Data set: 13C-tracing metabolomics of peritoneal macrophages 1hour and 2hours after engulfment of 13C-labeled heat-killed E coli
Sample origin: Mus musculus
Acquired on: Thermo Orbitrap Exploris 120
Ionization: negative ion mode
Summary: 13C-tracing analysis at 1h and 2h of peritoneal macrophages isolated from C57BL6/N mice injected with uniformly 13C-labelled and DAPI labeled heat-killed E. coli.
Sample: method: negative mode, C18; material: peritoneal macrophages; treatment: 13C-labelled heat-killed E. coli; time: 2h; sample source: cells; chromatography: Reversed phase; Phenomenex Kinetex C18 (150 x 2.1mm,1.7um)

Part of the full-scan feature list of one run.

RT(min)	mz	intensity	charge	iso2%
3.69	772.529	2.3e5	-	-
3.69	389.296	2.1e5	-	-
3.69	716.524	1.9e5	1	-
3.69	617.482	1.7e5	-	-
3.69	281.129	1.3e5	-	-
3.69	754.576	1.2e5	-	-
3.69	85.283	1.1e5	-	-
3.69	375.070	1.0e5	-	-
3.69	171.048	1.0e5	-	-
3.69	765.527	9.1e4	-	-
3.70	128.035	4.0e5	-	-
3.70	128.010	3.3e5	-	-
3.70	140.986	2.3e5	-	-
3.70	687.543	1.7e5	-	-
3.70	832.607	1.3e5	-	-
3.70	315.254	1.1e5	-	-
3.70	852.575	9.6e4	-	-
3.70	612.386	8.9e4	-	-
3.70	516.391	7.8e4	-	-
3.70	171.066	6.8e4	-	-
3.70	329.288	4.4e5	-	-
3.70	673.464	2.5e5	2	-
3.70	844.607	1.9e5	1	-
3.70	699.478	1.7e5	2	-
3.70	712.988	1.6e5	2	-
3.70	686.470	1.5e5	-	-
3.70	123.984	1.2e5	-	-
3.70	699.517	1.2e5	-	-
3.70	467.232	1.2e5	-	-
3.70	618.485	1.2e5	-	-
3.70	516.323	1.0e5	-	-
3.70	293.176	9.3e4	-	-
3.70	796.545	9.1e4	-	-
3.70	848.499	8.5e4	-	-
3.70	545.209	7.5e4	-	-
3.71	103.040	5.7e5	-	-
3.71	88.004	5.1e5	-	-
3.71	232.925	5.0e5	-	-
3.71	241.073	4.2e5	-	-
3.71	172.958	3.6e5	-	-
3.71	791.542	3.5e5	1	-
3.71	724.529	3.3e5	1	-
3.71	864.576	2.8e5	1	-
3.71	75.009	2.8e5	-	-
3.71	742.540	2.7e5	-	-
3.71	94.981	2.7e5	-	-
3.71	389.326	2.6e5	-	-
3.71	132.954	2.3e5	-	-
3.71	821.629	2.1e5	-	-
3.71	547.422	2.0e5	-	-
3.71	698.471	1.7e5	-	-
3.71	780.569	1.7e5	-	-
3.71	407.266	1.6e5	-	-
3.71	292.892	1.5e5	-	-
3.71	200.986	1.4e5	-	-
3.71	159.066	1.4e5	-	-
3.71	838.955	1.4e5	-	-
3.71	215.092	1.2e5	-	-
3.71	313.114	1.2e5	-	-
3.71	189.077	9.8e4	-	-
3.71	187.061	9.5e4	-	-
3.71	711.981	9.4e4	-	-
3.71	701.513	9.3e4	-	-
3.71	792.576	8.0e4	-	-
3.71	245.984	7.7e4	-	-
3.71	824.498	3.8e5	1	-
3.71	285.083	3.7e5	-	-
3.71	101.024	3.3e5	-	-
3.71	866.591	3.2e5	1	-
3.71	760.513	3.1e5	1	-
3.71	134.897	3.0e5	-	-
3.71	429.214	3.0e5	-	-
3.71	836.545	2.8e5	-	-
3.71	826.560	2.7e5	1	24
3.71	72.993	2.7e5	-	-
3.71	474.388	2.5e5	-	-
3.71	834.529	2.3e5	1	-
3.71	240.077	2.3e5	-	-
3.71	401.131	2.2e5	-	-
3.71	208.935	2.2e5	-	-
3.71	470.152	2.2e5	-	-
3.71	857.675	2.2e5	1	-
3.71	299.044	2.0e5	-	-
3.71	387.115	1.9e5	-	-
3.71	121.030	1.9e5	-	-
3.71	762.529	1.8e5	1	-
3.71	818.591	1.8e5	-	-
3.71	816.575	1.7e5	1	-
3.71	846.623	1.7e5	-	-
3.71	118.970	1.6e5	-	-
3.71	353.032	1.6e5	-	-
3.71	268.059	1.6e5	-	-
3.71	459.045	1.6e5	-	-
3.71	685.463	1.5e5	-	-
3.71	885.550	1.4e5	-	-
3.71	237.098	1.3e5	-	-
3.71	210.931	1.3e5	-	-
3.71	874.491	1.2e5	-	-
3.71	201.077	1.2e5	-	-
3.71	730.567	1.2e5	-	-
3.71	81.949	1.2e5	-	-
3.71	281.249	1.1e5	-	-
3.71	215.033	1.1e5	-	-
3.71	389.331	1.0e5	-	-
3.71	231.087	1.0e5	-	-
3.71	505.375	9.7e4	-	-
3.71	830.587	8.5e4	-	-
3.71	151.040	6.8e4	-	-
3.72	871.691	4.4e5	1	22
3.72	687.579	3.7e5	1	-
3.72	160.935	3.2e5	-	-
3.72	174.887	3.1e5	-	-
3.72	377.300	3.0e5	-	-
3.72	795.496	3.0e5	1	62
3.72	389.293	2.5e5	-	-
3.72	96.922	2.3e5	-	-
3.72	945.509	2.2e5	-	-
3.72	341.109	2.2e5	-	-
3.72	331.284	2.0e5	-	-
3.72	263.950	1.8e5	-	-
3.72	798.496	1.7e5	-	-
3.72	161.046	1.6e5	-	-
3.72	403.325	1.5e5	-	-
3.72	152.884	1.4e5	-	-
3.72	435.044	1.3e5	-	-
3.72	227.202	1.2e5	-	-
3.72	845.675	1.2e5	-	-
3.72	97.328	1.2e5	-	-
3.72	173.046	1.1e5	-	-
3.72	843.987	1.1e5	2	-
3.72	203.092	9.8e4	-	-
3.72	461.349	9.8e4	-	-
3.72	855.452	7.6e4	-	-
3.72	300.098	7.6e4	-	-
3.72	449.294	3.4e5	-	-
3.72	187.098	3.1e5	-	-
3.72	958.518	2.8e5	2	-
3.72	173.082	2.2e5	-	-
3.72	134.891	1.8e5	-	-
3.72	150.887	1.4e5	-	-
3.72	239.094	1.4e5	-	-
3.72	946.011	1.1e5	-	-
3.72	170.046	9.1e4	-	-
3.72	160.028	6.7e4	-	-
3.73	166.994	2.0e5	-	-
3.73	411.170	1.9e5	-	-
3.73	207.106	1.4e5	-	-
3.73	514.962	9.9e4	-	-
3.73	540.367	6.0e4	-	-
3.73	100.934	3.4e5	-	-
3.73	145.051	1.5e5	-	-
3.73	119.947	1.1e5	-	-
3.73	162.931	1.1e5	-	-
3.73	208.845	9.0e4	-	-
3.73	201.113	6.4e4	-	-
3.73	268.801	3.7e5	-	-
3.73	122.072	2.9e5	-	-
3.73	270.798	2.2e5	-	-
3.73	115.921	1.8e5	-	-
3.73	257.819	1.2e5	-	-
3.73	326.760	1.2e5	-	-
3.73	272.795	1.2e5	-	-
3.73	210.842	1.1e5	-	-
3.73	568.362	8.6e4	-	-
3.73	966.514	8.6e4	2	-
3.73	284.775	8.2e4	-	-
3.73	765.913	7.5e4	2	-
3.73	211.127	6.1e4	-	-
3.74	102.957	1.7e5	-	-
3.74	343.995	1.5e5	-	-
3.74	223.020	1.3e5	-	-
3.74	255.822	1.2e5	-	-
3.74	502.633	8.1e4	-	-
3.74	324.763	6.8e4	-	-
3.74	142.975	6.3e4	-	-
3.74	444.674	6.1e4	-	-
3.74	551.198	6.1e4	-	-
3.74	386.715	6.0e4	-	-
3.74	192.911	5.3e4	-	-
3.74	290.903	2.7e5	-	-
3.74	266.804	2.1e5	-	-
3.74	156.991	2.1e5	-	-
3.74	195.811	1.2e5	-	-
3.74	161.914	1.1e5	-	-
3.74	228.125	1.1e5	-	-
3.74	328.757	9.1e4	-	-
3.74	237.916	8.7e4	-	-
3.74	384.718	7.6e4	-	-
3.74	162.842	6.8e4	-	-
3.74	442.677	6.0e4	-	-
3.74	164.840	6.0e4	-	-
3.74	215.129	5.8e4	-	-
3.74	286.772	5.1e4	-	-
3.75	236.916	4.7e5	-	-
3.75	238.912	4.2e5	-	-
3.75	214.922	2.7e5	-	-
3.75	132.953	2.2e5	-	-
3.75	582.378	1.6e5	1	-
3.75	356.858	8.9e4	-	-
3.75	216.919	8.1e4	-	-
3.75	143.021	7.3e4	-	-
3.75	138.890	2.6e5	-	-
3.75	171.103	1.5e5	-	-
3.75	120.923	1.3e5	-	-
3.75	157.087	1.1e5	-	-
3.75	125.899	9.2e4	-	-
3.75	399.948	6.9e4	-	-
3.75	347.003	6.4e4	-	-
3.75	245.152	5.4e4	-	-
3.76	119.924	4.2e5	-	-
3.76	482.255	3.5e5	2	-
3.76	404.208	1.4e5	-	-
3.76	242.176	1.3e5	-	-
3.76	123.969	1.2e5	-	-
3.76	243.069	1.2e5	-	-
3.76	481.247	1.0e5	2	-
3.76	85.008	9.5e4	-	-
3.76	292.818	8.9e4	-	-
3.76	470.255	8.8e4	2	-
3.76	202.892	7.2e4	-	-
3.76	185.118	7.0e4	-	-
3.76	318.832	6.9e4	-	-
3.76	281.866	5.8e4	-	-
3.76	352.773	5.2e4	-	-
3.76	238.892	4.5e5	-	-
3.76	538.751	4.3e5	1	71
3.76	123.902	3.9e5	-	-
3.76	280.866	3.5e5	-	-
3.76	100.968	3.4e5	-	-
3.76	382.843	3.1e5	1	48
3.76	502.775	2.2e5	-	-
3.76	116.934	2.0e5	-	-
3.76	466.807	2.0e5	-	-
3.76	125.900	1.6e5	-	-
3.76	522.782	1.6e5	1	69
3.76	234.859	1.6e5	-	-
3.76	103.004	1.5e5	-	-
3.76	174.954	1.2e5	-	-
3.76	260.874	1.1e5	-	-
3.76	404.845	1.0e5	-	-
3.76	444.804	9.9e4	-	-
3.76	236.856	9.3e4	-	-
3.76	504.770	9.2e4	-	-
3.76	424.797	8.8e4	-	-
3.76	294.815	8.5e4	-	-
3.76	511.182	8.1e4	-	-
3.76	482.768	7.1e4	-	-
3.76	422.802	6.3e4	-	-
3.76	340.832	6.2e4	-	-
3.76	261.026	6.0e4	-	-
3.76	124.966	5.9e4	-	-
3.76	582.748	5.9e4	-	-
3.77	114.936	4.3e5	-	-
3.77	558.758	4.0e5	1	50
3.77	454.787	3.4e5	1	84
3.77	236.817	2.6e5	-	-
3.77	478.786	2.0e5	-	-
3.77	420.972	1.8e5	1	-
3.77	235.820	1.7e5	-	-
3.77	378.795	1.6e5	-	-
3.77	154.919	1.2e5	-	-
3.77	181.940	1.2e5	-	-
3.77	322.877	1.1e5	-	-
3.77	262.909	1.1e5	-	-
3.77	458.779	1.0e5	-	-
3.77	536.756	9.4e4	-	-
3.77	216.909	9.2e4	-	-
3.77	480.772	7.6e4	-	-
3.77	129.092	6.7e4	-	-
3.77	237.817	6.0e4	-	-
3.77	100.969	5.8e4	-	-
3.77	584.745	5.7e4	-	-
3.77	127.897	5.4e4	-	-
3.77	176.949	4.7e5	-	-
3.77	418.810	3.5e5	1	60
3.77	500.779	3.0e5	-	-
3.77	438.817	2.0e5	1	80
3.77	616.729	1.2e5	-	-
3.77	221.067	1.1e5	-	-
3.77	196.885	1.0e5	-	-
3.77	442.809	9.5e4	-	-
3.77	202.890	9.3e4	-	-
3.77	614.733	8.7e4	-	-
3.77	282.787	8.3e4	-	-
3.77	232.825	7.6e4	-	-
3.77	359.843	7.1e4	-	-
3.77	594.727	6.9e4	-	-
3.77	580.753	6.8e4	-	-
3.77	596.723	6.7e4	-	-
3.77	575.104	2.1e5	1	52
3.77	280.785	1.9e5	-	-
3.77	572.104	1.5e5	-	-
3.77	277.785	1.3e5	-	-
3.77	156.997	1.3e5	-	-
3.77	274.786	1.1e5	-	-
3.77	182.937	8.0e4	-	-
3.77	282.782	7.9e4	-	-
3.77	498.784	7.9e4	-	-
3.77	279.786	7.6e4	-	-
3.77	396.817	7.5e4	-	-
3.77	329.288	5.8e4	-	-
3.77	143.108	5.7e4	-	-
3.77	556.763	5.4e4	-	-
3.78	392.824	4.7e5	1	58
3.78	157.123	3.7e5	-	-
3.78	416.814	2.3e5	1	-
3.78	180.860	2.1e5	-	-
3.78	552.771	1.8e5	1	57
3.78	199.897	1.5e5	-	-
3.78	164.889	1.3e5	-	-
3.78	174.861	1.2e5	-	-
3.78	569.105	1.2e5	1	70
3.78	158.891	8.3e4	-	-
3.78	460.820	7.5e4	-	-
3.78	161.890	7.4e4	-	-
3.78	182.857	7.3e4	-	-
3.78	522.238	6.9e4	-	-
3.78	458.825	6.6e4	-	-
3.78	343.886	6.5e4	-	-
3.78	163.890	6.0e4	-	-
3.78	177.949	5.7e4	-	-
3.78	179.857	5.3e4	-	-
3.78	318.885	5.1e5	1	84
3.78	315.254	3.9e5	-	-
3.78	290.903	3.5e5	-	-
3.78	436.821	3.4e5	1	-
3.78	258.918	3.3e5	-	-
3.78	356.848	2.9e5	1	81
3.78	96.976	2.7e5	-	-
3.78	378.851	2.7e5	1	82
3.78	240.908	2.6e5	-	-
3.78	292.900	2.5e5	-	-
3.78	390.829	2.2e5	1	-
3.78	256.922	1.7e5	-	-
3.78	179.944	1.6e5	-	-
3.78	376.856	1.5e5	1	-
3.78	573.103	1.5e5	-	-
3.78	532.764	1.4e5	1	70
3.78	177.860	1.4e5	-	-
3.78	298.878	1.4e5	-	-
3.78	550.775	1.3e5	1	-
3.78	354.861	1.3e5	-	-
3.78	472.798	1.2e5	-	-
3.78	300.874	1.1e5	-	-
3.78	99.971	1.0e5	-	-
3.78	158.925	1.0e5	-	-
3.78	239.911	1.0e5	-	-
3.78	294.896	9.7e4	-	-
3.78	182.862	9.4e4	-	-
3.78	144.977	8.2e4	-	-
3.78	242.903	7.8e4	-	-
3.78	518.791	7.1e4	-	-
3.78	314.858	6.8e4	-	-
3.78	516.794	6.5e4	-	-
3.78	387.912	6.1e4	-	-
3.78	530.769	6.0e4	-	-
3.78	520.786	5.9e4	-	-
3.78	291.903	5.7e4	-	-
3.78	763.561	5.2e4	-	-
3.79	171.139	2.5e5	-	-
3.79	237.916	1.1e5	-	-
3.79	332.803	6.2e4	-	-
3.79	202.903	6.0e4	-	-
3.79	166.891	5.3e4	-	-
3.79	159.894	4.1e5	-	-
3.79	161.894	2.6e5	-	-
3.79	158.893	2.3e5	-	-
3.79	158.993	1.6e5	-	-
3.79	574.104	1.3e5	-	-
3.79	260.914	1.2e5	-	-
3.79	162.888	8.6e4	-	-
3.79	204.904	7.5e4	-	-
3.79	483.262	6.8e4	2	-
3.79	253.794	6.5e4	-	-
3.80	160.893	4.4e5	-	-
3.80	199.805	3.8e5	-	-
3.80	354.852	3.4e5	-	-
3.80	164.896	2.3e5	-	-
3.80	88.988	2.0e5	-	-
3.80	274.880	1.9e5	-	-
3.80	316.890	1.9e5	1	-
3.80	312.856	1.5e5	-	-
3.80	254.927	9.2e4	-	-
3.80	201.802	9.1e4	-	-
3.80	306.857	8.9e4	-	-
3.80	269.212	8.0e4	-	-
3.80	212.926	7.8e4	-	-
3.80	271.228	6.7e4	-	-
3.80	259.918	6.0e4	-	-
3.80	311.856	5.4e4	-	-
3.80	156.895	3.3e5	-	-
3.80	98.967	1.3e5	-	-
3.80	255.822	1.3e5	-	-
3.80	257.819	1.3e5	-	-
3.80	310.855	9.8e4	-	-
3.80	309.856	9.4e4	-	-
3.80	179.860	8.7e4	-	-
3.80	185.155	8.3e4	-	-
3.80	176.859	7.8e4	-	-
3.80	118.900	6.9e4	-	-
